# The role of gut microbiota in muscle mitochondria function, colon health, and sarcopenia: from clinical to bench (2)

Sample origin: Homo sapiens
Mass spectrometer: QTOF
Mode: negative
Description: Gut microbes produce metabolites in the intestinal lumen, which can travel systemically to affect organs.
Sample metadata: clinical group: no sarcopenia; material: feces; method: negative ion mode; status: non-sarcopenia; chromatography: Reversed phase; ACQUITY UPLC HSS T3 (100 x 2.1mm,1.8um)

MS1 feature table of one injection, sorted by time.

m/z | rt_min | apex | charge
165.092 | 3.86 | 1.1e3 | -
123.082 | 3.86 | 1.0e3 | -
267.042 | 3.86 | 8.8e2 | -
169.014 | 3.86 | 5.2e2 | -
351.987 | 3.86 | 4.1e2 | -
477.058 | 3.87 | 1.5e3 | 1
231.064 | 3.87 | 1.5e3 | -
335.943 | 3.87 | 1.0e3 | -
361.222 | 3.87 | 1.0e3 | -
310.024 | 3.87 | 7.8e2 | -
329.030 | 3.87 | 7.5e2 | -
297.970 | 3.87 | 6.4e2 | -
294.058 | 3.87 | 6.1e2 | -
283.005 | 3.87 | 5.4e2 | -
307.050 | 3.87 | 4.8e2 | -
344.996 | 3.87 | 4.5e2 | -
539.049 | 3.87 | 4.5e2 | -
223.061 | 3.87 | 4.4e2 | -
298.976 | 3.87 | 3.3e2 | -
349.055 | 3.87 | 3.2e2 | -
248.092 | 3.88 | 5.8e2 | -
191.071 | 3.88 | 5.8e2 | -
203.128 | 3.88 | 5.0e2 | -
514.891 | 3.88 | 3.0e2 | -
113.989 | 3.88 | 2.8e2 | -
440.070 | 3.89 | 5.4e2 | -
848.186 | 3.89 | 9.8e2 | 1
233.092 | 3.89 | 7.1e2 | -
223.841 | 3.89 | 4.6e2 | -
821.168 | 3.90 | 1.0e3 | 1
883.159 | 3.90 | 3.6e2 | -
392.095 | 3.90 | 3.4e2 | -
78.960 | 3.90 | 3.1e2 | -
462.187 | 3.91 | 2.8e2 | -
290.928 | 3.93 | 7.1e2 | -
402.154 | 3.93 | 5.8e2 | -
167.035 | 3.93 | 5.4e2 | -
238.980 | 3.93 | 4.9e2 | -
586.068 | 3.93 | 4.7e2 | -
93.035 | 3.93 | 4.1e2 | -
280.003 | 3.93 | 3.8e2 | -
300.971 | 3.93 | 3.6e2 | -
187.037 | 3.94 | 1.6e3 | -
535.127 | 3.94 | 1.2e3 | -
432.060 | 3.94 | 1.2e3 | -
247.058 | 3.94 | 1.1e3 | -
369.067 | 3.94 | 9.2e2 | -
92.027 | 3.94 | 8.3e2 | -
474.025 | 3.94 | 8.3e2 | -
467.032 | 3.94 | 8.1e2 | -
328.993 | 3.94 | 8.1e2 | -
405.042 | 3.94 | 5.5e2 | -
225.011 | 3.94 | 5.3e2 | -
323.045 | 3.94 | 4.9e2 | -
220.061 | 3.94 | 4.6e2 | -
370.881 | 3.94 | 3.5e2 | -
166.834 | 3.94 | 2.8e2 | -
285.004 | 3.94 | 1.5e3 | -
355.049 | 3.94 | 1.2e3 | -
265.998 | 3.94 | 1.2e3 | -
135.046 | 3.94 | 1.0e3 | -
301.975 | 3.94 | 6.5e2 | -
323.901 | 3.94 | 6.4e2 | -
427.106 | 3.94 | 6.3e2 | -
386.045 | 3.94 | 6.0e2 | -
429.086 | 3.94 | 4.7e2 | -
425.090 | 3.95 | 5.6e2 | -
158.847 | 3.95 | 5.3e2 | -
755.181 | 3.95 | 4.2e2 | -
313.016 | 3.95 | 3.2e2 | -
268.953 | 3.95 | 2.6e2 | -
385.908 | 3.96 | 5.9e2 | -
263.024 | 3.96 | 5.3e2 | -
387.905 | 3.96 | 4.1e2 | -
322.133 | 3.97 | 5.0e2 | -
349.940 | 3.97 | 4.8e2 | -
241.117 | 3.97 | 3.8e2 | -
231.123 | 3.98 | 2.5e2 | -
487.196 | 3.99 | 8.0e2 | -
220.846 | 3.99 | 4.1e2 | -
241.049 | 3.99 | 6.5e2 | -
320.906 | 3.99 | 4.9e2 | -
316.913 | 4.00 | 1.4e3 | -
318.910 | 4.00 | 1.4e3 | -
238.074 | 4.00 | 9.0e2 | -
305.150 | 4.00 | 6.8e2 | -
214.030 | 4.00 | 6.2e2 | -
298.946 | 4.00 | 5.3e2 | -
276.020 | 4.00 | 5.2e2 | -
314.060 | 4.00 | 5.2e2 | -
111.075 | 4.00 | 4.4e2 | -
317.034 | 4.00 | 4.2e2 | -
376.922 | 4.00 | 4.1e2 | -
166.865 | 4.00 | 3.9e2 | -
217.851 | 4.00 | 3.4e2 | -
410.145 | 4.01 | 3.7e2 | -
119.947 | 4.01 | 3.1e2 | -
502.062 | 4.01 | 2.7e2 | -
392.098 | 4.02 | 1.5e3 | -
286.165 | 4.02 | 1.1e3 | -
215.129 | 4.02 | 5.7e2 | -
201.889 | 4.02 | 4.7e2 | -
238.036 | 4.02 | 4.3e2 | -
408.129 | 4.02 | 4.0e2 | -
243.897 | 4.02 | 3.9e2 | -
122.894 | 4.02 | 3.4e2 | -
193.050 | 4.03 | 1.3e3 | -
365.079 | 4.03 | 6.3e2 | -
592.203 | 4.03 | 4.7e2 | -
271.155 | 4.03 | 3.2e2 | -
731.396 | 4.03 | 2.9e2 | -
273.170 | 4.03 | 2.6e2 | -
99.082 | 4.04 | 5.0e2 | -
187.098 | 4.04 | 4.3e2 | -
324.120 | 4.04 | 4.1e2 | -
241.107 | 4.04 | 2.6e2 | -
393.104 | 4.05 | 3.1e2 | -
255.232 | 4.05 | 2.8e2 | -
265.046 | 4.06 | 9.2e2 | -
234.041 | 4.06 | 4.1e2 | -
406.113 | 4.06 | 3.9e2 | -
256.038 | 4.06 | 3.7e2 | -
349.118 | 4.07 | 1.5e3 | 1
116.051 | 4.07 | 1.4e3 | -
421.103 | 4.07 | 1.2e3 | -
407.124 | 4.07 | 1.1e3 | -
236.056 | 4.07 | 1.1e3 | -
186.056 | 4.07 | 1.1e3 | -
190.052 | 4.07 | 1.0e3 | -
437.097 | 4.07 | 7.9e2 | -
363.098 | 4.07 | 7.6e2 | -
324.015 | 4.07 | 6.5e2 | -
328.042 | 4.07 | 6.3e2 | -
347.104 | 4.07 | 5.7e2 | -
266.037 | 4.07 | 5.5e2 | -
160.041 | 4.07 | 5.2e2 | -
364.908 | 4.07 | 4.8e2 | -
375.097 | 4.07 | 4.7e2 | -
439.114 | 4.07 | 4.3e2 | -
346.972 | 4.07 | 4.2e2 | -
568.172 | 4.07 | 3.3e2 | -
382.899 | 4.07 | 3.0e2 | -
113.989 | 4.07 | 2.8e2 | -
146.026 | 4.07 | 2.7e2 | -
125.874 | 4.08 | 1.6e3 | -
130.066 | 4.08 | 1.4e3 | -
289.043 | 4.08 | 1.1e3 | -
409.139 | 4.08 | 1.0e3 | -
218.045 | 4.08 | 1.0e3 | -
127.870 | 4.08 | 9.1e2 | -
132.046 | 4.08 | 8.8e2 | -
142.066 | 4.08 | 8.4e2 | -
405.108 | 4.08 | 6.5e2 | -
262.025 | 4.08 | 6.4e2 | -
172.040 | 4.08 | 5.6e2 | -
129.056 | 4.08 | 5.1e2 | -
365.113 | 4.08 | 4.2e2 | -
362.054 | 4.08 | 4.0e2 | -
131.038 | 4.08 | 3.4e2 | -
380.902 | 4.08 | 3.0e2 | -
202.051 | 4.08 | 2.7e2 | -
162.056 | 4.08 | 2.5e2 | -
191.046 | 4.09 | 7.1e2 | -
286.070 | 4.09 | 5.7e2 | -
507.221 | 4.09 | 4.3e2 | -
145.087 | 4.09 | 3.4e2 | -
157.053 | 4.09 | 3.3e2 | -
455.063 | 4.09 | 2.8e2 | -
437.051 | 4.09 | 3.2e2 | -
363.943 | 4.09 | 2.6e2 | -
400.066 | 4.10 | 1.4e3 | -
592.202 | 4.10 | 7.4e2 | -
567.313 | 4.10 | 5.2e2 | -
705.132 | 4.10 | 4.4e2 | -
499.916 | 4.10 | 3.8e2 | -
670.160 | 4.11 | 1.4e3 | 1
339.086 | 4.11 | 1.1e3 | -
402.083 | 4.11 | 7.4e2 | -
643.141 | 4.11 | 7.2e2 | -
199.097 | 4.11 | 3.1e2 | -
441.139 | 4.12 | 1.1e3 | -
486.124 | 4.12 | 6.9e2 | -
406.077 | 4.12 | 2.6e2 | -
319.129 | 4.14 | 7.3e2 | -
163.040 | 4.14 | 5.9e2 | -
408.093 | 4.14 | 5.8e2 | -
119.052 | 4.14 | 5.2e2 | -
303.136 | 4.14 | 4.4e2 | -
345.097 | 4.14 | 4.2e2 | -
259.144 | 4.14 | 4.1e2 | -
335.161 | 4.14 | 4.1e2 | -
179.035 | 4.14 | 1.1e3 | -
168.888 | 4.14 | 3.4e2 | -
254.949 | 4.14 | 3.3e2 | -
645.157 | 4.15 | 1.4e3 | 1
672.175 | 4.15 | 1.3e3 | 1
565.064 | 4.15 | 4.8e2 | -
301.072 | 4.15 | 4.2e2 | -
217.851 | 4.15 | 4.1e2 | -
707.147 | 4.15 | 3.8e2 | -
255.232 | 4.15 | 3.5e2 | -
189.858 | 4.15 | 3.4e2 | -
504.077 | 4.15 | 2.8e2 | -
553.116 | 4.16 | 4.7e2 | -
475.100 | 4.17 | 1.1e3 | -
367.212 | 4.17 | 1.0e3 | -
289.165 | 4.17 | 6.8e2 | -
477.098 | 4.17 | 5.5e2 | -
383.134 | 4.18 | 6.1e2 | -
187.861 | 4.19 | 4.2e2 | -
396.129 | 4.19 | 4.1e2 | -
347.113 | 4.19 | 1.1e3 | -
441.082 | 4.19 | 7.8e2 | -
485.107 | 4.19 | 5.3e2 | -
359.207 | 4.19 | 4.5e2 | -
122.894 | 4.19 | 4.1e2 | -
410.108 | 4.19 | 3.4e2 | -
231.124 | 4.20 | 6.0e2 | -
305.150 | 4.20 | 5.2e2 | -
119.947 | 4.21 | 4.0e2 | -
201.889 | 4.22 | 5.2e2 | -
201.025 | 4.22 | 4.0e2 | -
194.956 | 4.22 | 3.8e2 | -
363.180 | 4.24 | 6.0e2 | -
213.112 | 4.24 | 4.8e2 | -
283.263 | 4.24 | 3.4e2 | -
253.827 | 4.24 | 2.7e2 | -
181.839 | 4.24 | 2.7e2 | -
241.107 | 4.25 | 4.6e2 | -
183.064 | 4.26 | 8.2e2 | -
229.144 | 4.26 | 7.5e2 | -
209.082 | 4.26 | 6.1e2 | -
489.138 | 4.26 | 4.9e2 | -
99.082 | 4.26 | 4.7e2 | -
446.193 | 4.26 | 4.4e2 | -
268.953 | 4.26 | 2.8e2 | -
828.389 | 4.27 | 1.1e3 | 1
262.025 | 4.27 | 5.0e2 | -
469.996 | 4.28 | 9.8e2 | -
259.049 | 4.28 | 9.2e2 | -
459.127 | 4.28 | 5.1e2 | -
436.019 | 4.28 | 4.4e2 | -
443.100 | 4.28 | 4.2e2 | -
434.021 | 4.29 | 1.3e3 | -
505.970 | 4.29 | 1.0e3 | -
507.970 | 4.29 | 7.3e2 | -
379.094 | 4.29 | 6.7e2 | -
503.959 | 4.29 | 6.4e2 | -
471.995 | 4.29 | 5.7e2 | -
467.982 | 4.29 | 4.2e2 | -
983.990 | 4.29 | 3.1e2 | -
404.098 | 4.29 | 1.1e3 | -
341.103 | 4.29 | 5.8e2 | -
170.884 | 4.29 | 4.7e2 | -
385.168 | 4.30 | 3.9e2 | -
194.928 | 4.31 | 1.0e3 | -
113.989 | 4.31 | 3.2e2 | -
363.941 | 4.31 | 2.4e2 | -
455.097 | 4.32 | 6.2e2 | -
393.894 | 4.32 | 3.6e2 | -
255.232 | 4.32 | 3.3e2 | -
164.066 | 4.33 | 1.1e3 | -
201.025 | 4.33 | 3.4e2 | -
301.147 | 4.34 | 1.2e3 | -
120.075 | 4.34 | 7.6e2 | -
211.947 | 4.34 | 2.8e2 | -
222.831 | 4.34 | 5.5e2 | -
119.037 | 4.34 | 3.9e2 | -
283.263 | 4.34 | 3.3e2 | -
103.920 | 4.35 | 4.4e2 | -
359.113 | 4.36 | 4.1e2 | -
303.135 | 4.36 | 3.9e2 | -
426.092 | 4.36 | 3.7e2 | -
254.948 | 4.36 | 3.2e2 | -
165.913 | 4.36 | 2.5e2 | -
117.929 | 4.37 | 3.7e2 | -
265.107 | 4.38 | 4.7e2 | -
145.087 | 4.39 | 3.8e2 | -
159.072 | 4.39 | 2.6e2 | -
199.098 | 4.39 | 3.8e2 | -
248.979 | 4.40 | 7.7e2 | -
241.073 | 4.40 | 6.3e2 | -
341.985 | 4.40 | 4.3e2 | -
90.035 | 4.40 | 4.0e2 | -
319.978 | 4.40 | 4.0e2 | -
134.895 | 4.40 | 3.4e2 | -
439.831 | 4.41 | 8.5e2 | -
441.827 | 4.41 | 8.4e2 | -
245.139 | 4.41 | 8.3e2 | -
323.975 | 4.41 | 7.9e2 | -
267.030 | 4.41 | 5.4e2 | -
347.939 | 4.41 | 5.1e2 | -
363.071 | 4.42 | 1.5e3 | -
125.097 | 4.42 | 9.4e2 | -
232.984 | 4.42 | 8.0e2 | -
311.962 | 4.42 | 6.6e2 | -
209.080 | 4.42 | 5.5e2 | -
277.969 | 4.42 | 3.9e2 | -
199.767 | 4.43 | 2.9e2 | -
233.139 | 4.44 | 3.1e2 | -
273.170 | 4.45 | 1.1e3 | -
168.887 | 4.45 | 3.0e2 | -
343.212 | 4.47 | 1.2e3 | -
115.040 | 4.47 | 2.3e2 | -
220.115 | 4.48 | 9.2e2 | -
146.058 | 4.48 | 5.4e2 | -
184.879 | 4.48 | 2.6e2 | -
329.102 | 4.48 | 8.7e2 | -
203.129 | 4.48 | 8.0e2 | -
160.106 | 4.48 | 6.6e2 | -
280.124 | 4.48 | 4.5e2 | -
392.098 | 4.48 | 4.2e2 | -
201.025 | 4.48 | 4.0e2 | -
448.234 | 4.48 | 3.8e2 | -
229.108 | 4.49 | 1.0e3 | -
144.045 | 4.50 | 1.3e3 | -
197.118 | 4.50 | 4.6e2 | -
500.121 | 4.51 | 4.1e2 | -
335.023 | 4.51 | 3.9e2 | -
314.031 | 4.51 | 3.5e2 | -
134.894 | 4.51 | 3.4e2 | -
165.913 | 4.51 | 3.0e2 | -
271.057 | 4.51 | 2.9e2 | -
173.013 | 4.52 | 3.0e2 | -
191.071 | 4.53 | 7.4e2 | -
220.846 | 4.53 | 5.6e2 | -
1036.992 | 4.53 | 2.8e2 | -
473.106 | 4.53 | 4.7e2 | -
283.967 | 4.54 | 5.7e2 | -
534.124 | 4.54 | 4.1e2 | -
193.050 | 4.54 | 3.9e2 | -
173.118 | 4.55 | 1.5e3 | -
319.191 | 4.55 | 5.2e2 | -
255.087 | 4.55 | 2.8e2 | -
293.103 | 4.56 | 5.3e2 | -
198.907 | 4.56 | 5.0e2 | -
285.964 | 4.56 | 4.0e2 | -
222.832 | 4.57 | 4.5e2 | -
211.947 | 4.57 | 3.4e2 | -
254.949 | 4.57 | 2.4e2 | -
223.841 | 4.58 | 6.9e2 | -
117.929 | 4.58 | 3.6e2 | -
210.949 | 4.58 | 3.2e2 | -
199.762 | 4.58 | 2.7e2 | -
168.888 | 4.58 | 2.6e2 | -
352.175 | 4.59 | 6.5e2 | -
425.144 | 4.59 | 4.1e2 | -
258.819 | 4.59 | 3.6e2 | -
253.827 | 4.59 | 3.3e2 | -
514.892 | 4.59 | 3.2e2 | -
220.022 | 4.60 | 1.4e3 | -
217.048 | 4.60 | 1.4e3 | -
293.034 | 4.60 | 1.2e3 | -
201.802 | 4.60 | 1.1e3 | -
193.004 | 4.60 | 9.3e2 | -
296.008 | 4.60 | 9.2e2 | -
254.994 | 4.60 | 6.9e2 | -
277.920 | 4.60 | 6.7e2 | -
369.064 | 4.60 | 6.6e2 | -
241.107 | 4.60 | 5.4e2 | -
355.896 | 4.60 | 4.5e2 | -
372.040 | 4.60 | 4.4e2 | -
299.880 | 4.60 | 4.3e2 | -
279.917 | 4.60 | 4.2e2 | -
268.990 | 4.60 | 4.1e2 | -
256.822 | 4.60 | 3.9e2 | -
353.127 | 4.60 | 3.8e2 | -
330.980 | 4.60 | 2.9e2 | -
293.079 | 4.61 | 1.5e3 | -
295.886 | 4.61 | 1.5e3 | -
297.883 | 4.61 | 1.3e3 | -
380.146 | 4.61 | 8.8e2 | -
257.166 | 4.62 | 4.9e2 | -
201.113 | 4.62 | 4.1e2 | -
271.964 | 4.62 | 3.9e2 | -
298.983 | 4.62 | 3.7e2 | -
257.138 | 4.62 | 3.0e2 | -
267.121 | 4.63 | 3.5e2 | -
166.866 | 4.64 | 4.9e2 | -
394.150 | 4.64 | 4.1e2 | -
363.071 | 4.64 | 4.1e2 | -
119.947 | 4.64 | 3.5e2 | -
331.154 | 4.65 | 6.6e2 | -
386.160 | 4.65 | 5.5e2 | -
153.092 | 4.65 | 4.3e2 | -
132.046 | 4.65 | 3.4e2 | -
201.025 | 4.65 | 3.1e2 | -
174.056 | 4.66 | 9.1e2 | -
445.189 | 4.66 | 4.8e2 | -
130.066 | 4.67 | 1.6e3 | -
144.045 | 4.67 | 7.3e2 | -
389.090 | 4.68 | 5.0e2 | -
257.131 | 4.68 | 4.7e2 | -
297.097 | 4.68 | 8.6e2 | -
571.252 | 4.68 | 5.1e2 | -
170.885 | 4.68 | 5.0e2 | -
243.897 | 4.68 | 4.7e2 | -
389.124 | 4.68 | 3.8e2 | -
245.894 | 4.68 | 2.7e2 | -
355.140 | 4.69 | 3.6e2 | -
